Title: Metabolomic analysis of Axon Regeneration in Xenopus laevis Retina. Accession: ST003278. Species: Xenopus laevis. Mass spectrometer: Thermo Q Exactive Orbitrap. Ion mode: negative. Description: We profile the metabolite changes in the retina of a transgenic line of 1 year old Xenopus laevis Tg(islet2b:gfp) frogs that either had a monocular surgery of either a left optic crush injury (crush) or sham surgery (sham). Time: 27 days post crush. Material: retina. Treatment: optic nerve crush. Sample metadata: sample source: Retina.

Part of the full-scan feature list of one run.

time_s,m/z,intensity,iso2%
40,128.9586,6.7e4,-
40,137.0082,6.6e4,-
40,328.1283,5.8e4,-
40,180.8991,5.4e4,-
40,248.9606,5.4e4,-
40,392.1927,5.4e4,-
40,170.8702,5.2e4,-
40,107.9927,5.1e4,-
40,246.1249,5.0e4,-
40,118.0036,4.9e4,-
40,256.0497,4.9e4,32
40,259.8165,4.4e4,-
40,129.9749,4.4e4,-
40,236.0959,4.4e4,-
40,206.0125,4.3e4,-
40,194.9881,4.2e4,-
40,102.9557,4.2e4,-
40,209.8335,4.1e4,-
40,166.8325,4.0e4,-
40,300.0969,3.8e4,-
40,178.8149,3.7e4,-
40,314.1127,3.6e4,-
40,218.8168,3.4e4,-
40,172.8673,3.4e4,-
40,418.0813,3.4e4,-
40,441.6816,3.3e4,-
40,178.9766,3.3e4,-
40,190.0036,3.1e4,-
40,316.9481,2.7e4,-
40,172.0922,2.6e4,-
40,182.8962,2.4e4,-
40,196.9466,2.4e4,-
40,146.9378,2.4e4,-
40,121.0033,2.4e4,-
40,119.9459,2.2e4,-
40,116.9275,2.2e4,-
40,321.1030,2.1e4,-
40,423.2078,2.1e4,-
40,224.0772,2.0e4,-
40,115.0026,2.0e4,-
40,226.8015,2.0e4,-
40,182.9880,1.9e4,-
40,114.9887,1.9e4,-
40,144.8927,1.8e4,-
40,287.0782,1.8e4,-
40,144.8940,1.8e4,-
40,264.9349,1.8e4,-
40,126.9348,1.8e4,-
40,325.1844,1.8e4,-
40,209.0613,1.7e4,-
40,287.1517,1.6e4,-
40,384.9359,1.6e4,-
40,277.1307,1.6e4,-
40,437.6877,1.6e4,-
40,146.9651,1.4e4,-
40,98.9056,1.4e4,-
40,179.8412,1.4e4,-
40,249.0995,1.4e4,-
40,136.9088,1.3e4,-
40,220.1001,1.3e4,-
40,263.1152,1.3e4,-
40,172.0933,1.3e4,-
40,279.0560,1.3e4,-
40,172.1172,1.2e4,-
40,126.9040,1.2e4,-
40,84.9500,1.2e4,-
40,222.8112,1.2e4,-
40,117.0196,1.2e4,-
40,144.9226,1.2e4,-
40,189.9311,1.2e4,-
40,172.0771,1.2e4,-
40,308.1715,1.2e4,-
40,395.1760,1.2e4,-
40,236.0808,1.1e4,-
40,203.8440,1.1e4,-
40,239.7604,1.1e4,-
40,432.0967,1.1e4,-
40,339.2001,1.1e4,-
40,419.2206,1.1e4,-
40,252.0144,1.1e4,-
40,131.0353,1.0e4,-
40,243.7551,1.0e4,-
40,113.0016,1.0e4,-
40,108.9345,9.6e3,-
40,172.0962,9.6e3,-
40,231.9317,9.4e3,-
40,486.0686,9.2e3,-
40,89.0232,9.2e3,-
40,172.0563,9.2e3,-
40,159.9935,8.9e3,-
40,409.1920,8.5e3,-
40,135.0749,8.2e3,-
40,132.0194,8.2e3,-
40,154.9227,7.8e3,-
40,158.0715,7.8e3,-
40,233.1125,7.6e3,-
40,472.0386,7.1e3,-
43,339.2330,1.8e4,-
45,82.9706,7.1e4,-
45,142.8957,2.2e4,-
46,164.0040,7.1e4,-
46,255.8222,6.2e4,-
46,190.9999,5.0e4,-
46,68.9944,4.5e4,-
46,135.9700,2.9e4,-
46,194.9881,2.8e4,-
46,137.0082,2.7e4,-
46,128.9585,2.0e4,-
46,259.8164,1.9e4,-
46,129.9748,1.9e4,-
46,166.8324,1.5e4,-
46,197.8028,1.1e4,-
48,102.9555,1.3e4,-
48,112.9826,1.3e4,-
49,82.9706,8.4e4,-
49,92.0058,8.3e4,-
49,180.9724,3.8e4,-
49,92.9268,1.1e4,-
50,142.8957,1.9e4,-
53,310.7334,2.9e4,-
53,125.8992,2.5e4,-
53,244.8067,1.7e4,-
53,246.8050,1.5e4,-
53,229.7907,8.8e3,-
54,138.8591,1.1e5,-
54,187.8604,9.6e4,67
54,180.8990,9.1e4,-
54,170.8701,7.8e4,-
54,146.9377,6.7e4,-
54,227.7935,6.4e4,-
54,123.9010,5.8e4,-
54,172.8671,5.1e4,-
54,312.7314,5.0e4,-
54,180.9724,4.6e4,-
54,189.9310,4.4e4,-
54,336.8590,4.0e4,-
54,142.8957,3.7e4,-
54,314.7291,3.4e4,-
54,128.9585,2.8e4,-
54,248.9605,2.8e4,-
54,182.8960,2.8e4,-
54,159.8685,2.6e4,-
54,232.7637,2.6e4,-
54,258.9160,2.3e4,-
54,326.8300,2.3e4,-
54,176.8166,2.2e4,-
54,230.7661,2.1e4,-
54,126.8799,2.0e4,-
54,188.9325,1.9e4,-
54,234.7613,1.9e4,-
54,186.0013,1.9e4,-
54,129.9748,1.8e4,-
54,179.9021,1.7e4,-
54,125.8980,1.7e4,-
54,335.8621,1.6e4,-
54,316.7266,1.4e4,-
54,197.8893,1.4e4,-
54,316.8011,1.3e4,53
54,316.9480,1.3e4,-
54,118.0134,1.2e4,-
54,214.8796,1.1e4,-
54,196.9464,1.1e4,-
54,231.9314,1.1e4,-
54,384.9356,1.0e4,-
54,191.8545,9.9e3,-
54,306.7724,9.7e3,61
54,128.8770,9.5e3,-
54,145.9408,9.5e3,-
54,174.8642,9.5e3,-
54,207.9181,9.3e3,-
54,248.8870,9.2e3,-
54,158.8700,7.8e3,-
54,127.8962,7.6e3,-
54,325.8331,7.5e3,-
54,328.8268,7.1e3,-
56,138.8591,7.4e4,-
56,235.9259,2.6e4,-
57,123.9009,3.9e4,-
58,91.0020,1.1e5,-
58,92.0058,8.4e4,-
58,93.0067,3.5e4,-
58,498.7843,1.3e4,-
58,98.9056,1.0e4,-
58,126.8801,9.4e3,-
58,215.8681,8.9e3,-
60,194.9880,1.1e4,-
61,134.8653,6.4e4,-
64,178.9766,3.0e4,-
64,190.9998,1.8e4,-
65,190.9279,1.1e5,-
65,187.8604,9.3e4,-
65,138.8591,9.2e4,-
65,189.8575,6.9e4,-
65,123.9010,6.3e4,-
65,305.9634,5.3e4,-
65,164.0040,5.0e4,-
65,159.8685,5.0e4,-
65,107.9926,4.6e4,-
65,180.8990,4.6e4,-
65,227.7934,4.1e4,-
